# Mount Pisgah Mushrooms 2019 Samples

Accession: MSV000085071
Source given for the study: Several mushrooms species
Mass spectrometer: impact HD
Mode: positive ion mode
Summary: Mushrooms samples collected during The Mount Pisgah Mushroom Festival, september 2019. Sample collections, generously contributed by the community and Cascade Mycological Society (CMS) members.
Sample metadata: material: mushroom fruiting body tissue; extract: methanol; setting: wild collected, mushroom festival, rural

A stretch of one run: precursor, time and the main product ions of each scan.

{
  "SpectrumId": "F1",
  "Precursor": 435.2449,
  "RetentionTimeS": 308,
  "masses": [81.0380, 95.0555, 98.9541, 107.0573, 109.0725, 147.0921, 154.9865, 263.2228, 337.2638, 338.2660],
  "heights": [13, 27, 53, 11, 22, 16, 62, 30, 100, 26]
}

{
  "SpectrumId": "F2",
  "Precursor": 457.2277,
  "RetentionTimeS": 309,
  "masses": [109.0736, 120.9380, 176.9700, 194.9824, 337.1923, 337.2626, 338.2596, 355.2075, 439.2191, 457.2268],
  "heights": [11, 12, 10, 33, 10, 64, 10, 9, 10, 100]
}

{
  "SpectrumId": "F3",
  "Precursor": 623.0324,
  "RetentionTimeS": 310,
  "masses": [393.9650, 413.9702, 415.9673, 455.9816, 475.9906, 477.9848, 540.0038, 558.0139, 620.3129, 623.0317],
  "heights": [17, 10, 12, 14, 17, 33, 88, 29, 12, 100]
}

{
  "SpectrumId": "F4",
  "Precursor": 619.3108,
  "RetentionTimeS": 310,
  "masses": [331.9439, 393.9629, 413.9698, 415.9644, 455.9797, 475.9883, 477.9835, 540.0045, 558.0142, 619.3104],
  "heights": [14, 20, 14, 15, 15, 24, 40, 100, 33, 48]
}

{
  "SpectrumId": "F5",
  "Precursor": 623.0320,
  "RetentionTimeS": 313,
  "masses": [393.9641, 413.9716, 415.9651, 455.9830, 475.9890, 477.9853, 540.0031, 541.0067, 558.0156, 623.0319],
  "heights": [17, 11, 10, 14, 17, 27, 69, 9, 24, 100]
}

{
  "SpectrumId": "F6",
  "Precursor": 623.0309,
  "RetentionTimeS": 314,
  "masses": [331.9429, 393.9630, 413.9678, 455.9832, 475.9918, 477.9829, 540.0039, 541.0038, 558.0151, 623.0316],
  "heights": [11, 16, 11, 15, 19, 36, 90, 8, 32, 100]
}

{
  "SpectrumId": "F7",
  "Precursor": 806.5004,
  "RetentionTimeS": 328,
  "masses": [146.9572, 184.0518, 207.9790, 599.5013, 600.5054, 621.4861, 622.4891, 745.4782, 804.5556, 806.5033],
  "heights": [18, 8, 100, 14, 9, 25, 17, 12, 13, 14]
}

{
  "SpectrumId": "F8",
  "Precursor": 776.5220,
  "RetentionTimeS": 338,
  "masses": [146.9577, 184.0527, 207.9782, 500.4829, 518.4891, 571.4680, 593.4511, 594.4584, 717.4533, 776.5246],
  "heights": [13, 100, 5, 5, 5, 5, 11, 5, 8, 8]
}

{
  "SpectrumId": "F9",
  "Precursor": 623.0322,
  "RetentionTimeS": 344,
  "masses": [331.9417, 393.9640, 413.9697, 415.9644, 455.9824, 475.9884, 477.9834, 540.0038, 558.0150, 623.0308],
  "heights": [9, 17, 11, 11, 15, 14, 30, 83, 24, 100]
}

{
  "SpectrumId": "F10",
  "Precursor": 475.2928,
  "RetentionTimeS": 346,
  "masses": [194.0961, 251.0307, 252.0354, 307.0976, 308.1009, 363.1624, 364.1661, 365.1682, 419.2289, 420.2299],
  "heights": [2, 85, 13, 100, 16, 81, 16, 2, 7, 3]
}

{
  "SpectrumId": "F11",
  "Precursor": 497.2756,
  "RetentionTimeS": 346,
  "masses": [98.9559, 134.9761, 140.0385, 176.0522, 189.1447, 385.1430, 441.2110, 442.2144, 495.2601, 497.2754],
  "heights": [5, 5, 6, 3, 3, 5, 18, 9, 3, 100]
}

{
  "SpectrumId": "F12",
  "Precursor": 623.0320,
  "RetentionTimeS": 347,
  "masses": [331.9435, 393.9623, 413.9697, 415.9679, 455.9799, 475.9902, 477.9837, 540.0048, 558.0158, 623.0317],
  "heights": [12, 18, 9, 13, 14, 17, 32, 73, 25, 100]
}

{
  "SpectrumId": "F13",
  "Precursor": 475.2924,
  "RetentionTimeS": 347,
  "masses": [184.9599, 251.0308, 252.0333, 307.0955, 308.1046, 363.1628, 364.1664, 365.1689, 419.2230, 473.1939],
  "heights": [4, 100, 14, 94, 14, 84, 25, 5, 6, 6]
}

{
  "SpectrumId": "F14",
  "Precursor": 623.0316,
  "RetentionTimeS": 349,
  "masses": [331.9432, 393.9629, 413.9713, 415.9655, 455.9808, 475.9876, 477.9853, 540.0027, 558.0143, 623.0309],
  "heights": [11, 16, 10, 14, 14, 16, 31, 84, 29, 100]
}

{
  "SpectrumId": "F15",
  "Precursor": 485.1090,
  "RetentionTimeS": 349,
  "masses": [89.0291, 109.0738, 123.0148, 142.9105, 239.0737, 326.2399, 483.2202, 483.2646, 483.3083, 485.1050],
  "heights": [9, 10, 9, 9, 10, 11, 8, 9, 9, 100]
}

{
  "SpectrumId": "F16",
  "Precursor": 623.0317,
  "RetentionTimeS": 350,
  "masses": [393.9624, 413.9706, 415.9656, 455.9862, 475.9875, 477.9850, 540.0034, 541.0073, 558.0125, 623.0325],
  "heights": [23, 10, 15, 14, 19, 39, 94, 10, 24, 100]
}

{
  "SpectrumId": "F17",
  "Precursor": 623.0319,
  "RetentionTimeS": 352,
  "masses": [393.9625, 413.9683, 415.9683, 455.9836, 475.9873, 477.9847, 540.0033, 541.0089, 558.0134, 623.0312],
  "heights": [16, 9, 12, 13, 22, 35, 86, 8, 26, 100]
}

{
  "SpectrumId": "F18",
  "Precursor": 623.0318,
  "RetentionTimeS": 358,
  "masses": [331.9428, 393.9643, 413.9709, 415.9644, 455.9828, 475.9893, 477.9850, 540.0034, 558.0147, 623.0311],
  "heights": [13, 19, 12, 13, 17, 16, 31, 94, 32, 100]
}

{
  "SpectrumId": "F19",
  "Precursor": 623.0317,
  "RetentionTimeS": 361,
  "masses": [331.9434, 393.9646, 413.9689, 455.9812, 475.9893, 477.9837, 540.0044, 541.0087, 558.0155, 623.0310],
  "heights": [9, 21, 11, 14, 20, 35, 97, 9, 27, 100]
}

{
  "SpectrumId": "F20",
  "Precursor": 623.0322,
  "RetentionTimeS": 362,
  "masses": [331.9430, 393.9616, 413.9691, 455.9828, 475.9891, 477.9855, 540.0046, 541.0102, 558.0165, 623.0312],
  "heights": [8, 16, 8, 14, 16, 33, 81, 9, 28, 100]
}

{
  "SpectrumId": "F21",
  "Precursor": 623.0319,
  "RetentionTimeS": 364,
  "masses": [393.9611, 413.9688, 415.9654, 455.9817, 475.9876, 477.9851, 540.0037, 541.0046, 558.0153, 623.0314],
  "heights": [13, 12, 10, 13, 17, 33, 83, 12, 29, 100]
}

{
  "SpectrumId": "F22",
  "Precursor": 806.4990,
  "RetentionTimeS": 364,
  "masses": [146.9584, 184.0530, 207.9795, 599.5020, 600.5074, 621.4874, 622.4892, 745.4797, 804.5551, 806.4976],
  "heights": [20, 14, 100, 23, 12, 29, 12, 13, 16, 18]
}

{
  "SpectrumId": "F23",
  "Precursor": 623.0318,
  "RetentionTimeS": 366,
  "masses": [393.9627, 413.9736, 415.9674, 455.9865, 475.9887, 477.9863, 540.0026, 541.0071, 558.0132, 623.0314],
  "heights": [16, 12, 10, 11, 20, 31, 83, 7, 26, 100]
}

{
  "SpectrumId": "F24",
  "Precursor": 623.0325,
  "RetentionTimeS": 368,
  "masses": [331.9430, 393.9631, 413.9704, 455.9805, 475.9890, 477.9835, 540.0029, 541.0039, 558.0159, 623.0317],
  "heights": [10, 18, 10, 12, 17, 23, 75, 10, 25, 100]
}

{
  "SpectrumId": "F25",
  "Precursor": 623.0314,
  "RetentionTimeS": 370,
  "masses": [331.9419, 393.9643, 413.9676, 455.9825, 475.9901, 477.9844, 540.0038, 541.0051, 558.0145, 623.0327],
  "heights": [11, 17, 11, 13, 18, 37, 97, 11, 30, 100]
}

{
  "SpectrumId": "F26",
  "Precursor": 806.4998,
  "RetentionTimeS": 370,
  "masses": [120.9391, 146.9575, 184.0529, 207.9791, 599.5008, 621.4848, 622.4857, 745.4810, 804.5568, 806.4995],
  "heights": [9, 28, 8, 100, 21, 27, 13, 16, 24, 16]
}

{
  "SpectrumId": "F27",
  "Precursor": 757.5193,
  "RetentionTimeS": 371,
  "masses": [184.0524, 263.2236, 337.2632, 350.2589, 573.4859, 575.5020, 576.5045, 599.5025, 600.5051, 615.5331],
  "heights": [100, 13, 12, 9, 19, 93, 22, 57, 23, 22]
}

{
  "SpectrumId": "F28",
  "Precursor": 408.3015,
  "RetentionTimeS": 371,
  "masses": [80.9854, 93.9958, 136.0479, 164.0833, 178.0991, 192.1147, 206.1322, 250.1623, 251.1648, 266.1595],
  "heights": [22, 27, 13, 25, 27, 16, 22, 100, 19, 24]
}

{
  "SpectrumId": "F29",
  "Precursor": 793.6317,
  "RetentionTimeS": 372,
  "masses": [184.0519, 206.1321, 221.1574, 222.1612, 250.1619, 251.1646, 266.1579, 362.2935, 406.2857, 408.3003],
  "heights": [22, 9, 82, 16, 100, 14, 28, 13, 13, 12]
}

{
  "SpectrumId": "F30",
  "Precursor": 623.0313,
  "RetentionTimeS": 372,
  "masses": [393.9651, 413.9684, 415.9619, 455.9815, 475.9859, 477.9853, 540.0032, 541.0053, 558.0133, 623.0311],
  "heights": [20, 13, 9, 18, 19, 28, 95, 8, 23, 100]
}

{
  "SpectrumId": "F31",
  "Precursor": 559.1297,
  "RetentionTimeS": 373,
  "masses": [109.0758, 221.2073, 227.0208, 286.9931, 301.0490, 301.2032, 357.0566, 358.0621, 557.4139, 559.1298],
  "heights": [2, 1, 1, 2, 3, 2, 3, 1, 1, 100]
}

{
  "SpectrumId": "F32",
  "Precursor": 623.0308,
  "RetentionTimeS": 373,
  "masses": [393.9622, 413.9729, 415.9647, 455.9803, 475.9881, 477.9828, 540.0026, 541.0066, 558.0155, 623.0312],
  "heights": [17, 9, 14, 14, 12, 28, 79, 12, 23, 100]
}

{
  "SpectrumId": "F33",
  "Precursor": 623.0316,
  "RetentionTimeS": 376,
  "masses": [393.9638, 413.9693, 415.9629, 455.9819, 475.9919, 477.9842, 540.0019, 541.0043, 558.0136, 623.0311],
  "heights": [22, 13, 11, 12, 21, 30, 88, 8, 24, 100]
}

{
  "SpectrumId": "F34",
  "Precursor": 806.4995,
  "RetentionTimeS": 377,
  "masses": [146.9566, 184.0523, 207.9794, 599.5046, 621.4860, 622.4882, 745.4828, 746.4855, 804.5559, 806.5002],
  "heights": [26, 12, 100, 21, 30, 13, 16, 10, 21, 21]
}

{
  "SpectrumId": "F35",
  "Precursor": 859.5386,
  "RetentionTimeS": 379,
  "masses": [95.0544, 123.0891, 184.0530, 263.2228, 265.0435, 283.0062, 337.2623, 599.5023, 600.5063, 601.5090],
  "heights": [3, 3, 4, 7, 30, 4, 6, 100, 46, 7]
}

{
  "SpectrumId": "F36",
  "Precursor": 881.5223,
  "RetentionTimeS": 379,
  "masses": [264.9963, 283.0054, 284.0088, 285.0203, 599.5012, 600.5024, 621.4859, 622.4881, 879.7499, 881.5189],
  "heights": [2, 100, 7, 14, 16, 9, 8, 3, 2, 20]
}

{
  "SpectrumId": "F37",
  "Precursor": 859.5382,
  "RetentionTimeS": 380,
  "masses": [95.0549, 123.0899, 184.0528, 263.2221, 265.0436, 283.0048, 337.2642, 599.5030, 600.5061, 601.5084],
  "heights": [3, 4, 6, 10, 22, 5, 8, 100, 46, 11]
}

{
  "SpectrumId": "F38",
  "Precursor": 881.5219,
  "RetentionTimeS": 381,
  "masses": [264.9904, 283.0052, 284.0086, 285.0213, 599.5011, 600.5061, 601.5070, 621.4866, 622.4894, 881.5247],
  "heights": [3, 100, 7, 20, 20, 10, 5, 9, 3, 24]
}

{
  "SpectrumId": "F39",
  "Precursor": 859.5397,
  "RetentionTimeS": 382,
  "masses": [95.0551, 109.0725, 123.0898, 184.0513, 263.2222, 265.0437, 337.2632, 599.5024, 600.5060, 601.5084],
  "heights": [4, 3, 3, 7, 7, 20, 6, 100, 47, 8]
}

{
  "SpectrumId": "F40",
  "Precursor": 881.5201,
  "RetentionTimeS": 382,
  "masses": [283.0054, 284.0092, 285.0212, 286.0231, 599.5047, 600.5073, 601.5098, 621.4840, 622.4904, 881.5187],
  "heights": [100, 6, 38, 3, 28, 10, 3, 8, 3, 22]
}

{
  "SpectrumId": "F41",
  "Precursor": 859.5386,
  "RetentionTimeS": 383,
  "masses": [95.0553, 123.0889, 184.0525, 263.2222, 265.0432, 283.0070, 337.2641, 599.5024, 600.5064, 601.5101],
  "heights": [4, 3, 6, 9, 20, 3, 5, 100, 46, 9]
}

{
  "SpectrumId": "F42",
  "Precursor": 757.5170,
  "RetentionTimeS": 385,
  "masses": [123.0895, 184.0525, 263.2216, 337.2634, 575.5012, 576.5065, 599.5024, 600.5073, 601.5082, 615.5341],
  "heights": [5, 100, 10, 7, 59, 18, 51, 21, 6, 10]
}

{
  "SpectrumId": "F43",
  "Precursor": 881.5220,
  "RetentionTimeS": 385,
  "masses": [184.0531, 283.0051, 284.0065, 285.0203, 599.5000, 600.5046, 621.4845, 763.4269, 879.7465, 881.5206],
  "heights": [5, 100, 5, 57, 24, 14, 9, 5, 5, 22]
}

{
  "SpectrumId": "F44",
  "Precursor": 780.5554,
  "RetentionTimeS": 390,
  "masses": [146.9576, 184.0523, 185.0553, 575.5026, 597.4838, 598.4898, 599.5013, 721.4802, 722.4819, 780.5546],
  "heights": [31, 100, 6, 12, 27, 12, 16, 22, 11, 35]
}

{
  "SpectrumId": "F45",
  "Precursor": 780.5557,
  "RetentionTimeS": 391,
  "masses": [146.9576, 184.0527, 575.5041, 576.5049, 597.4854, 598.4883, 599.5010, 721.4806, 722.4833, 780.5549],
  "heights": [39, 100, 14, 7, 33, 16, 14, 28, 13, 41]
}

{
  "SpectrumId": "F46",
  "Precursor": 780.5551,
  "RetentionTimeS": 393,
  "masses": [146.9573, 184.0525, 575.5014, 576.5050, 597.4841, 598.4877, 599.5004, 721.4803, 722.4823, 780.5548],
  "heights": [39, 100, 15, 6, 37, 14, 13, 30, 15, 43]
}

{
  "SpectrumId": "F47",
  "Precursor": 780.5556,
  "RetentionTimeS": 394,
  "masses": [146.9574, 184.0525, 207.9797, 575.5021, 597.4852, 598.4881, 599.5009, 721.4797, 722.4860, 780.5551],
  "heights": [36, 100, 7, 14, 34, 13, 11, 27, 12, 38]
}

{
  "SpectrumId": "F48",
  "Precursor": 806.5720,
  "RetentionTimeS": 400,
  "masses": [146.9569, 184.0526, 207.9783, 575.5022, 623.5014, 717.4466, 718.4484, 747.4977, 804.4810, 806.5695],
  "heights": [70, 41, 30, 43, 50, 100, 44, 39, 40, 66]
}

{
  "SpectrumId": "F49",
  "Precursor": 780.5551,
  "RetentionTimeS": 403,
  "masses": [146.9574, 184.0526, 207.9794, 575.5026, 597.4852, 598.4875, 721.4805, 722.4838, 778.5382, 780.5543],
  "heights": [16, 100, 19, 9, 13, 5, 10, 4, 5, 13]
}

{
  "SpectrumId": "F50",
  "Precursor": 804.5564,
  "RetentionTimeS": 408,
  "masses": [146.9574, 599.5031, 600.5065, 621.4860, 622.4896, 623.4985, 745.4809, 746.4841, 747.4928, 804.5557],
  "heights": [100, 27, 12, 94, 38, 24, 66, 34, 19, 98]
}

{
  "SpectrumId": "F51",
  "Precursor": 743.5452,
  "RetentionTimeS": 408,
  "masses": [163.9863, 263.2235, 265.2384, 306.2665, 599.5011, 600.5067, 601.5192, 602.5225, 603.5305, 604.5335],
  "heights": [4, 5, 5, 5, 10, 5, 100, 37, 15, 4]
}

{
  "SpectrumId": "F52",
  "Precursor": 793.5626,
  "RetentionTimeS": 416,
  "masses": [146.9579, 184.0526, 185.0540, 621.4863, 622.4915, 745.4803, 746.4856, 780.5534, 782.5690, 783.5773],
  "heights": [13, 100, 6, 17, 7, 16, 8, 8, 20, 12]
}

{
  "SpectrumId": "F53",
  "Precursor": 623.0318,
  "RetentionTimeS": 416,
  "masses": [331.9429, 393.9627, 415.9618, 455.9829, 475.9918, 477.9854, 540.0040, 541.0034, 558.0149, 623.0303],
  "heights": [12, 19, 10, 14, 19, 37, 88, 12, 21, 100]
}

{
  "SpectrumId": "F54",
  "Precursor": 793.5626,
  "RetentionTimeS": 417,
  "masses": [146.9569, 184.0527, 185.0548, 621.4855, 622.4937, 745.4829, 746.4830, 780.5531, 782.5756, 783.5806],
  "heights": [14, 100, 7, 16, 8, 14, 8, 10, 20, 10]
}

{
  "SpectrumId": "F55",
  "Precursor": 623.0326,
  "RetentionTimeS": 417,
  "masses": [331.9447, 393.9590, 415.9665, 455.9811, 475.9903, 477.9839, 540.0026, 541.0035, 558.0139, 623.0316],
  "heights": [10, 18, 13, 13, 19, 26, 83, 12, 31, 100]
}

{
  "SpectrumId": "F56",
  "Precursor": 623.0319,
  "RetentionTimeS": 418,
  "masses": [393.9626, 413.9690, 415.9679, 455.9772, 475.9916, 477.9834, 540.0029, 541.0050, 558.0197, 623.0309],
  "heights": [21, 16, 13, 11, 16, 39, 90, 13, 32, 100]
}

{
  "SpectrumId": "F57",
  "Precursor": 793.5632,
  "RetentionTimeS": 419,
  "masses": [146.9574, 184.0527, 575.5048, 621.4850, 622.4910, 745.4818, 780.5558, 782.5726, 783.5768, 784.5778],
  "heights": [14, 100, 5, 15, 5, 16, 9, 24, 11, 5]
}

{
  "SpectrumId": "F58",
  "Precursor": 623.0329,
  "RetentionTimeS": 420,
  "masses": [331.9457, 393.9627, 413.9675, 455.9815, 475.9891, 477.9836, 540.0044, 541.0031, 558.0111, 623.0311],
  "heights": [14, 18, 14, 21, 20, 37, 93, 12, 35, 100]
}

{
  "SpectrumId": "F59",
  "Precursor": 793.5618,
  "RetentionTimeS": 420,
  "masses": [146.9567, 184.0526, 621.4890, 622.4911, 745.4811, 746.4799, 780.5530, 781.5554, 782.5740, 783.5782],
  "heights": [12, 100, 12, 7, 15, 7, 10, 7, 26, 12]
}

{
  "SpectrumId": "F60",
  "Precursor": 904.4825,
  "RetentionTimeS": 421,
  "masses": [104.0780, 184.0525, 303.9723, 305.9684, 306.9695, 307.9751, 575.5145, 738.5120, 804.5574, 904.4823],
  "heights": [11, 13, 7, 100, 20, 7, 4, 8, 4, 42]
}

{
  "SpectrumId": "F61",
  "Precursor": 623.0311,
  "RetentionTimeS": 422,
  "masses": [331.9438, 393.9616, 413.9723, 455.9797, 475.9919, 477.9867, 540.0042, 541.0063, 558.0175, 623.0330],
  "heights": [8, 20, 10, 13, 15, 35, 92, 10, 20, 100]
}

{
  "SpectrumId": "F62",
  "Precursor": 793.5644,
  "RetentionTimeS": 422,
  "masses": [146.9568, 184.0521, 621.4843, 622.4879, 745.4789, 746.4861, 780.5572, 782.5728, 783.5787, 784.5827],
  "heights": [15, 100, 13, 9, 19, 7, 9, 24, 10, 6]
}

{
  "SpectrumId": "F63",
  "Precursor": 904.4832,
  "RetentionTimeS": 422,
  "masses": [104.0770, 184.0535, 303.9762, 305.9683, 306.9695, 575.4990, 600.5098, 738.5062, 759.4770, 904.4848],
  "heights": [10, 8, 4, 100, 20, 5, 5, 9, 4, 31]
}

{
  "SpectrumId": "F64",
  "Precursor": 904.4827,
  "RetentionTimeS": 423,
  "masses": [163.9854, 184.0531, 303.9707, 305.9686, 306.9700, 307.9689, 575.5045, 599.5054, 738.5070, 904.4863],
  "heights": [6, 9, 7, 100, 24, 9, 8, 8, 9, 36]
}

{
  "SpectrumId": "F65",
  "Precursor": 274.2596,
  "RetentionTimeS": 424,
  "masses": [88.0461, 105.0401, 106.0567, 191.0660, 230.1240, 230.2278, 254.2280, 256.2473, 257.2538, 274.2599],
  "heights": [15, 6, 9, 7, 7, 8, 6, 17, 7, 100]
}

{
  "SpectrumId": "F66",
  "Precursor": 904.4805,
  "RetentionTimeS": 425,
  "masses": [146.9577, 163.9852, 184.0530, 303.9714, 305.9684, 306.9704, 575.5042, 599.5123, 738.5084, 904.4836],
  "heights": [6, 6, 6, 5, 100, 20, 10, 7, 7, 40]
}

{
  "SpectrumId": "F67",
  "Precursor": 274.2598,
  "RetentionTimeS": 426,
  "masses": [88.0438, 102.0630, 106.0576, 117.0466, 230.1261, 256.2490, 257.2556, 274.2598],
  "heights": [11, 5, 11, 4, 4, 22, 5, 100]
}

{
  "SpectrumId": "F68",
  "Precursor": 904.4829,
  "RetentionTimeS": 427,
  "masses": [184.0524, 303.9731, 305.9679, 306.9702, 307.9686, 575.5021, 599.5012, 738.5073, 739.5071, 904.4818],
  "heights": [6, 5, 100, 18, 6, 5, 5, 10, 5, 40]
}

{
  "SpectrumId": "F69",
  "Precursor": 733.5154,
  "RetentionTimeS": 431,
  "masses": [120.9398, 163.9859, 184.0522, 239.2210, 263.2225, 575.5006, 576.5044, 577.5120, 597.4877, 695.4667],
  "heights": [5, 11, 16, 7, 6, 100, 39, 8, 16, 7]
}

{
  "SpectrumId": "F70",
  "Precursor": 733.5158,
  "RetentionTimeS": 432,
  "masses": [120.9378, 163.9862, 184.0514, 263.2213, 313.2657, 575.5013, 576.5042, 577.5120, 597.4844, 695.4670],
  "heights": [6, 13, 8, 5, 6, 100, 40, 11, 12, 5]
}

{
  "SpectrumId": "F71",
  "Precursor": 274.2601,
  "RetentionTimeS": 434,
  "masses": [88.0421, 102.0637, 105.0414, 106.0568, 230.1182, 254.2287, 256.2476, 257.2519, 274.2597],
  "heights": [7, 6, 6, 11, 11, 6, 20, 5, 100]
}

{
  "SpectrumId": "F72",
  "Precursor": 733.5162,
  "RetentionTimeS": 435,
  "masses": [154.9871, 163.9856, 184.0535, 239.2217, 263.2226, 575.5023, 576.5068, 577.5106, 597.4877, 695.4601],
  "heights": [6, 6, 8, 7, 6, 100, 45, 13, 6, 4]
}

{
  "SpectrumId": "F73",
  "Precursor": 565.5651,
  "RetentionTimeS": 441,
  "masses": [281.2806, 282.2661, 283.2692, 299.2926, 309.3126, 310.2974, 311.3017, 327.3244, 328.3268, 565.5603],
  "heights": [18, 100, 17, 29, 15, 84, 23, 22, 6, 9]
}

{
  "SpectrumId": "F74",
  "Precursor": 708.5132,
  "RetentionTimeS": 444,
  "masses": [439.1954, 495.2625, 496.2617, 551.3278, 552.3273, 591.3600, 607.3918, 608.3923, 663.4554, 664.4577],
  "heights": [11, 79, 22, 98, 40, 9, 100, 59, 92, 50]
}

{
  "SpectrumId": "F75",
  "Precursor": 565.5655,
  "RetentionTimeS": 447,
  "masses": [281.2820, 282.2653, 283.2676, 299.2917, 300.2971, 309.3136, 310.2982, 311.3033, 327.3257, 565.5665],
  "heights": [19, 100, 25, 19, 9, 16, 100, 25, 24, 10]
}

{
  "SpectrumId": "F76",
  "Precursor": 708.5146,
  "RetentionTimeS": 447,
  "masses": [439.1986, 495.2638, 496.2661, 551.3273, 552.3316, 607.3908, 608.3922, 609.3986, 663.4563, 664.4576],
  "heights": [13, 79, 30, 100, 37, 100, 44, 10, 77, 36]
}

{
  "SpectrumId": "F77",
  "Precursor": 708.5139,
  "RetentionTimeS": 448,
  "masses": [439.1982, 495.2617, 496.2659, 551.3271, 552.3317, 607.3920, 608.3946, 609.3956, 663.4559, 664.4573],
  "heights": [12, 75, 26, 100, 36, 81, 32, 9, 63, 41]
}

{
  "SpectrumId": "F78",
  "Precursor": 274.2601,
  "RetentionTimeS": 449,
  "masses": [88.0422, 106.0589, 117.0415, 191.0691, 230.2291, 256.2472, 257.2477, 274.2596],
  "heights": [9, 10, 6, 8, 5, 36, 5, 100]
}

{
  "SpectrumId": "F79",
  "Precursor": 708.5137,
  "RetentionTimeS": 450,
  "masses": [439.1970, 495.2610, 496.2642, 551.3258, 552.3291, 607.3900, 608.3939, 663.4557, 664.4584, 665.4568],
  "heights": [18, 83, 33, 100, 39, 89, 42, 93, 43, 12]
}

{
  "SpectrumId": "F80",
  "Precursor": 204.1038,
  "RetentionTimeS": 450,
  "masses": [88.0079, 98.0671, 102.0247, 134.9440, 147.0350, 158.0940, 159.0663, 163.0114, 170.0601, 188.0201],
  "heights": [11, 23, 13, 6, 5, 100, 7, 5, 6, 15]
}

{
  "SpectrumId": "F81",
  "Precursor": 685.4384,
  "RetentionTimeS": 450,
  "masses": [118.0607, 121.0748, 123.0514, 239.2173, 282.2663, 310.2975, 393.2331, 575.5033, 622.0358, 685.4379],
  "heights": [3, 4, 4, 3, 6, 6, 3, 30, 4, 100]
}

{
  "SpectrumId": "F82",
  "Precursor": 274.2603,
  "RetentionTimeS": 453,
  "masses": [70.0306, 88.0438, 106.0581, 191.0635, 218.0876, 231.1058, 233.1223, 254.2390, 256.2469, 274.2597],
  "heights": [14, 8, 13, 11, 6, 5, 5, 9, 32, 100]
}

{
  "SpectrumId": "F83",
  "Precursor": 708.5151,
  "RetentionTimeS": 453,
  "masses": [439.1986, 495.2610, 496.2621, 551.3259, 552.3334, 607.3910, 608.3926, 609.3982, 663.4567, 664.4605],
  "heights": [22, 62, 18, 94, 27, 100, 43, 11, 54, 26]
}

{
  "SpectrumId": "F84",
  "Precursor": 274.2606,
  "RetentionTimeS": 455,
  "masses": [86.0268, 102.0617, 106.0584, 117.0394, 178.0581, 205.0821, 212.2174, 230.1242, 256.2503, 274.2596],
  "heights": [5, 9, 12, 4, 4, 7, 5, 7, 13, 100]
}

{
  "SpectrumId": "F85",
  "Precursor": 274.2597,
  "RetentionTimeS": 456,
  "masses": [85.0724, 88.0447, 102.0598, 106.0574, 117.0437, 191.0658, 218.0857, 230.1221, 256.2465, 274.2607],
  "heights": [6, 13, 6, 11, 6, 7, 4, 14, 16, 100]
}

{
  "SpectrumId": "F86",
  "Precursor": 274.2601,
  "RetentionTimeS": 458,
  "masses": [88.0428, 91.0228, 105.0427, 106.0574, 149.0460, 230.1246, 233.1130, 254.2338, 256.2470, 274.2592],
  "heights": [8, 6, 4, 15, 4, 10, 7, 14, 14, 100]
}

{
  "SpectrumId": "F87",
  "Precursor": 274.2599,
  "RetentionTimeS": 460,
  "masses": [70.0300, 88.0431, 105.0386, 106.0580, 191.0646, 230.2293, 231.0994, 255.2342, 256.2466, 274.2604],
  "heights": [6, 10, 8, 15, 6, 6, 4, 7, 13, 100]
}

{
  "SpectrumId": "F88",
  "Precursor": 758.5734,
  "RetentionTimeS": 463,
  "masses": [184.0524, 185.0561, 263.2201, 575.5023, 576.5034, 599.5048, 600.5047, 601.5172, 602.5240, 758.5714],
  "heights": [100, 5, 3, 17, 6, 11, 3, 8, 4, 6]
}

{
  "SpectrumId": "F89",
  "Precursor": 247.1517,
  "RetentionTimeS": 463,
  "masses": [124.0600, 148.0629, 165.0920, 202.1979, 228.2138],
  "heights": [100, 18, 8, 5, 10]
}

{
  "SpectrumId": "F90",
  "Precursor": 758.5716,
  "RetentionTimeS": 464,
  "masses": [184.0521, 185.0557, 575.5025, 576.5043, 599.5023, 600.5066, 601.5195, 602.5202, 603.5324, 758.5721],
  "heights": [100, 7, 16, 5, 11, 4, 10, 5, 3, 6]
}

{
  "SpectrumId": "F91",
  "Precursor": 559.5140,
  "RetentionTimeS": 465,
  "masses": [123.0124, 123.0579, 177.0850, 209.0626, 297.1176, 363.1659, 557.2824, 557.4137, 557.4887, 559.5153],
  "heights": [5, 4, 4, 4, 5, 4, 6, 4, 14, 100]
}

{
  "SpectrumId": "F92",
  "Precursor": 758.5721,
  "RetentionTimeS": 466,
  "masses": [184.0524, 185.0558, 263.2209, 575.5016, 576.5045, 599.5014, 600.5043, 601.5163, 602.5226, 758.5773],
  "heights": [100, 4, 3, 16, 7, 9, 5, 11, 4, 7]
}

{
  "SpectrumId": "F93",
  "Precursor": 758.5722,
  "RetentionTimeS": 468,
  "masses": [184.0524, 185.0553, 337.2621, 575.4999, 576.5046, 599.5016, 600.5085, 601.5221, 602.5195, 758.5703],
  "heights": [100, 6, 3, 18, 6, 13, 6, 11, 4, 6]
}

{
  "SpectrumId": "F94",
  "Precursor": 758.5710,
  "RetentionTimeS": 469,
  "masses": [184.0526, 185.0557, 575.5024, 576.5031, 599.5031, 600.5054, 601.5177, 602.5244, 603.5312, 758.5681],
  "heights": [100, 6, 16, 5, 12, 5, 9, 4, 3, 6]
}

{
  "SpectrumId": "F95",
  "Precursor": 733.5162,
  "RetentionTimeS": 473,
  "masses": [109.0750, 163.9862, 184.0543, 263.2225, 313.2690, 575.4395, 575.5015, 576.5074, 577.5089, 597.4849],
  "heights": [4, 5, 3, 7, 4, 4, 100, 40, 12, 4]
}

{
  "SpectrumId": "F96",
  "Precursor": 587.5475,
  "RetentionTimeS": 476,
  "masses": [139.0850, 140.0415, 149.0728, 179.0462, 181.0624, 218.1115, 283.2698, 329.1552, 585.5089, 587.5468],
  "heights": [1, 1, 1, 1, 3, 2, 2, 1, 2, 100]
}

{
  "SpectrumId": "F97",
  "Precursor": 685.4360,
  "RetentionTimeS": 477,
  "masses": [81.0387, 181.0584, 197.0543, 282.2708, 371.1635, 575.4999, 622.0312, 683.4511, 683.6363, 685.4376],
  "heights": [6, 5, 5, 5, 6, 13, 10, 9, 8, 100]
}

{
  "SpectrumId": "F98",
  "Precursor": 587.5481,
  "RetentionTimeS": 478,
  "masses": [137.0370, 177.0472, 181.0617, 223.0777, 269.1170, 311.1346, 329.1413, 365.0932, 585.4481, 587.5487],
  "heights": [3, 2, 2, 2, 2, 2, 2, 2, 3, 100]
}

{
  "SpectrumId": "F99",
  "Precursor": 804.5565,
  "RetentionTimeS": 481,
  "masses": [146.9579, 599.5057, 600.5095, 621.4855, 622.4864, 623.5001, 717.4460, 745.4801, 746.4850, 804.5541],
  "heights": [100, 36, 19, 99, 41, 15, 17, 71, 35, 79]
}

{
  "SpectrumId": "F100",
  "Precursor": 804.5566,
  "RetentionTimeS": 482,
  "masses": [86.0659, 146.9577, 599.5043, 600.5021, 621.4840, 622.4903, 623.4971, 745.4840, 746.4853, 804.5563],
  "heights": [19, 100, 33, 16, 97, 38, 24, 72, 30, 80]
}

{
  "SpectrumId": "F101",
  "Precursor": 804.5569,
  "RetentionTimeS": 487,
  "masses": [86.0646, 146.9576, 599.5016, 621.4854, 622.4883, 623.4983, 745.4756, 746.4851, 747.4963, 804.5582],
  "heights": [16, 100, 33, 82, 43, 20, 63, 30, 16, 84]
}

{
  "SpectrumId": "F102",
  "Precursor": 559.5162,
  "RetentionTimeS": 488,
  "masses": [123.0173, 176.0421, 191.0094, 195.0796, 255.1027, 395.2051, 557.2986, 557.3993, 557.4940, 559.5161],
  "heights": [2, 3, 4, 2, 3, 2, 3, 2, 5, 100]
}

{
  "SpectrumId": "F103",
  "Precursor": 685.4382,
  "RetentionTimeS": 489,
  "masses": [179.0441, 193.0625, 282.2612, 497.2692, 575.5060, 622.0197, 683.4383, 683.5502, 683.6323, 685.4366],
  "heights": [5, 6, 5, 5, 9, 5, 6, 7, 18, 100]
}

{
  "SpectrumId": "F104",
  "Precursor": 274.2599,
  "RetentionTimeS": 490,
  "masses": [88.0459, 102.0630, 106.0572, 129.0117, 191.0643, 230.1211, 254.2320, 256.2490, 257.2493, 274.2595],
  "heights": [8, 6, 6, 3, 3, 4, 7, 23, 3, 100]
}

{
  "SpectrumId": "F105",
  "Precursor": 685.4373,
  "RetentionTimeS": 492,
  "masses": [195.0748, 239.1061, 255.1066, 263.2154, 295.1380, 321.1538, 575.5006, 683.3723, 683.6337, 685.4385],
  "heights": [4, 4, 5, 4, 4, 4, 10, 5, 20, 100]
}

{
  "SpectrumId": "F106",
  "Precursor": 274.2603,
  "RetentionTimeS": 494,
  "masses": [88.0436, 102.0629, 106.0582, 218.0928, 230.2340, 233.1163, 254.2272, 256.2484, 257.2503, 274.2603],
  "heights": [6, 7, 12, 7, 4, 4, 4, 19, 5, 100]
}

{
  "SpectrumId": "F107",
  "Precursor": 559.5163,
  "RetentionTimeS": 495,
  "masses": [181.0606, 293.1161, 295.1436, 557.4120, 557.4426, 557.4980, 559.5157],
  "heights": [3, 2, 3, 3, 3, 4, 100]
}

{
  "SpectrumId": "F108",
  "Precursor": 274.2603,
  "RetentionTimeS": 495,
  "masses": [70.0327, 88.0442, 106.0577, 117.0420, 179.0655, 191.0658, 254.2273, 256.2482, 257.2526, 274.2602],
  "heights": [8, 8, 8, 6, 4, 5, 3, 21, 4, 100]
}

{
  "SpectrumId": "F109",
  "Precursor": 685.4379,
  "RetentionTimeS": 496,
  "masses": [123.0152, 137.0316, 154.9874, 335.1737, 437.1889, 575.5111, 627.5614, 683.3525, 683.6328, 685.4362],
  "heights": [6, 4, 4, 5, 6, 5, 4, 5, 12, 100]
}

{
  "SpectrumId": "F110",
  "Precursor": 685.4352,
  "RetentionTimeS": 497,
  "masses": [133.9941, 195.0759, 339.1755, 575.5035, 627.5750, 628.5684, 682.2950, 683.5220, 683.6302, 685.4343],
  "heights": [4, 3, 3, 12, 5, 4, 3, 3, 14, 100]
}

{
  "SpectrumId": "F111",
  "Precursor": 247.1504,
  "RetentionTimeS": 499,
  "masses": [88.0462, 124.0607, 125.0639, 135.9500, 148.0616, 165.0895, 245.1229],
  "heights": [6, 100, 5, 8, 14, 15, 8]
}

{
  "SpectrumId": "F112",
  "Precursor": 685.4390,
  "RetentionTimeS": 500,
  "masses": [163.0514, 176.0465, 341.1979, 447.2756, 575.4987, 683.3694, 683.5512, 683.5890, 683.6364, 685.4379],
  "heights": [4, 6, 5, 3, 8, 5, 3, 6, 7, 100]
}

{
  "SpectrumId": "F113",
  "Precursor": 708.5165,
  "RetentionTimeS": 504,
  "masses": [439.1977, 495.2624, 496.2677, 551.3280, 552.3298, 607.3903, 608.4001, 663.4566, 664.4595, 665.4589],
  "heights": [13, 70, 27, 93, 33, 100, 38, 81, 34, 14]
}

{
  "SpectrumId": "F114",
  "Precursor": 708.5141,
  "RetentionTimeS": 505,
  "masses": [439.1966, 495.2628, 496.2649, 551.3270, 552.3295, 607.3907, 608.3939, 609.3986, 663.4546, 664.4614],
  "heights": [13, 67, 26, 97, 33, 100, 41, 9, 68, 39]
}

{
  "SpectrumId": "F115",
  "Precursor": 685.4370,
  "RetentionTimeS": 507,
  "masses": [683.6257, 685.4374],
  "heights": [1, 100]
}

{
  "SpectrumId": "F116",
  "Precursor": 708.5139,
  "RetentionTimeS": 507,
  "masses": [439.1965, 495.2616, 496.2670, 551.3260, 552.3306, 607.3901, 608.3932, 663.4537, 664.4575, 665.4606],
  "heights": [15, 78, 26, 100, 37, 96, 44, 66, 39, 9]
}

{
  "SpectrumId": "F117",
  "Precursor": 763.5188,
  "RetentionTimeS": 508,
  "masses": [101.0420, 102.0984, 104.0780, 184.0534, 185.0540, 575.5020, 576.4990, 602.5229, 760.4920, 761.4837],
  "heights": [100, 8, 10, 15, 10, 21, 12, 6, 17, 7]
}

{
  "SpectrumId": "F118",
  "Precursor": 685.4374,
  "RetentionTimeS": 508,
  "masses": [683.6245, 685.4375],
  "heights": [1, 100]
}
